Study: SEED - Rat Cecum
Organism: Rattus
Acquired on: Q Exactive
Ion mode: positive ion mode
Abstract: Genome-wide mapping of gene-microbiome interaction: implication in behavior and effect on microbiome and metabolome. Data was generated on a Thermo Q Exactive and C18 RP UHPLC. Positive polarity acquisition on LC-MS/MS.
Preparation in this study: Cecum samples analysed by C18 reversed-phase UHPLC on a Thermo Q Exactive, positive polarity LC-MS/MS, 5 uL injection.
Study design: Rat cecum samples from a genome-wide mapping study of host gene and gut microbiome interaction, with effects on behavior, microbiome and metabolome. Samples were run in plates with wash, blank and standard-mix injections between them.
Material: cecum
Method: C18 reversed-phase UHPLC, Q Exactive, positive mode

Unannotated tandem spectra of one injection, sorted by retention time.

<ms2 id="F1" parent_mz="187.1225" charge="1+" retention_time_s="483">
<mz>88.0214 122.9640 131.0850 145.1005 187.1224</mz>
<intensity>13 8 2 3 100</intensity>
</ms2>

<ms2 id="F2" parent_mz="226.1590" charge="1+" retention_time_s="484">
<mz>90.9768 126.0546 226.1588</mz>
<intensity>53 6 100</intensity>
</ms2>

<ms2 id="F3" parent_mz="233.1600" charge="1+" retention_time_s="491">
<mz>56.9438 102.9523 148.1122 174.1278</mz>
<intensity>14 15 42 100</intensity>
</ms2>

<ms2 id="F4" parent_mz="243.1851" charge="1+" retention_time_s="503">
<mz>184.8888 190.9311 243.1852</mz>
<intensity>19 5 100</intensity>
</ms2>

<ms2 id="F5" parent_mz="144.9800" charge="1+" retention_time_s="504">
<mz>62.9294 103.9555 120.9645 121.9660 144.9818</mz>
<intensity>21 13 3 100 4</intensity>
</ms2>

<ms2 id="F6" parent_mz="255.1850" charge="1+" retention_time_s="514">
<mz>57.0708 110.9612 231.8986 255.1858</mz>
<intensity>5 4 7 100</intensity>
</ms2>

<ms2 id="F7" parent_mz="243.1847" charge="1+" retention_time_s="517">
<mz>73.6026 89.8260 112.8328 118.7522 184.8891 243.1852</mz>
<intensity>3 4 3 4 19 100</intensity>
</ms2>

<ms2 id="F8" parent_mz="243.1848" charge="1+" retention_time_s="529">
<mz>176.8216 184.8888 235.1471 243.1851</mz>
<intensity>3 14 3 100</intensity>
</ms2>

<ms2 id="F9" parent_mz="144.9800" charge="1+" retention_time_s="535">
<mz>62.9294 103.9555 120.9649 121.9660 144.9821</mz>
<intensity>20 15 2 100 4</intensity>
</ms2>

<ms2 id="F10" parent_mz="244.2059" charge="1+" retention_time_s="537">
<mz>135.8817 142.1739 192.9850 244.2081</mz>
<intensity>5 5 7 100</intensity>
</ms2>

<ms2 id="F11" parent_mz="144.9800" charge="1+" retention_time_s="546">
<mz>62.9294 103.9555 120.9649 121.9661 144.9819</mz>
<intensity>20 12 5 100 5</intensity>
</ms2>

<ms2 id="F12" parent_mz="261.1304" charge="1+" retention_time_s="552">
<mz>88.8671 162.1285 176.1434 202.1593 261.1303</mz>
<intensity>8 12 10 19 100</intensity>
</ms2>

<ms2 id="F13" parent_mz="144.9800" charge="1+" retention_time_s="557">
<mz>62.9294 103.9555 120.9646 121.9660 144.9822</mz>
<intensity>17 14 2 100 5</intensity>
</ms2>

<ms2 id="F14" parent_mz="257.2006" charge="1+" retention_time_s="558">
<mz>58.0452 62.9697 90.1044 116.0206 257.2009</mz>
<intensity>3 3 3 3 100</intensity>
</ms2>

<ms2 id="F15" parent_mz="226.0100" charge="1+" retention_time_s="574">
<mz>74.9262 91.0541 167.9056</mz>
<intensity>76 100 100</intensity>
</ms2>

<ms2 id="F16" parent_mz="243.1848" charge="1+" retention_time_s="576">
<mz>96.0938 117.1374 243.1853</mz>
<intensity>5 5 100</intensity>
</ms2>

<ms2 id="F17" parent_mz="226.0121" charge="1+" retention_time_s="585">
<mz>154.9870 192.2296</mz>
<intensity>87 100</intensity>
</ms2>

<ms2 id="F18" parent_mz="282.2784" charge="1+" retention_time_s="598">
<mz>89.0383 115.0067 118.0477 193.8520 282.2772</mz>
<intensity>4 4 4 4 100</intensity>
</ms2>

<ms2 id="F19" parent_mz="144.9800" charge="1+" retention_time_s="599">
<mz>62.9294 103.9553 120.9650 121.9660 144.9820</mz>
<intensity>20 13 2 100 4</intensity>
</ms2>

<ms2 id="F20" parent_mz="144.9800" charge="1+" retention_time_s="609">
<mz>62.9294 103.9554 120.9655 121.9660 144.9826</mz>
<intensity>20 12 2 100 2</intensity>
</ms2>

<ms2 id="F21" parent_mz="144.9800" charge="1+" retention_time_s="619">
<mz>62.9294 103.9552 120.9649 121.9660 144.9821</mz>
<intensity>16 13 2 100 3</intensity>
</ms2>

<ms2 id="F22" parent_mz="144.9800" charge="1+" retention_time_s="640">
<mz>62.9293 103.9553 120.9650 121.9660 144.9820</mz>
<intensity>17 14 2 100 3</intensity>
</ms2>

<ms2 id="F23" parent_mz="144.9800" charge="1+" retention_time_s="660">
<mz>62.9294 74.9651 103.9555 121.9660</mz>
<intensity>23 2 13 100</intensity>
</ms2>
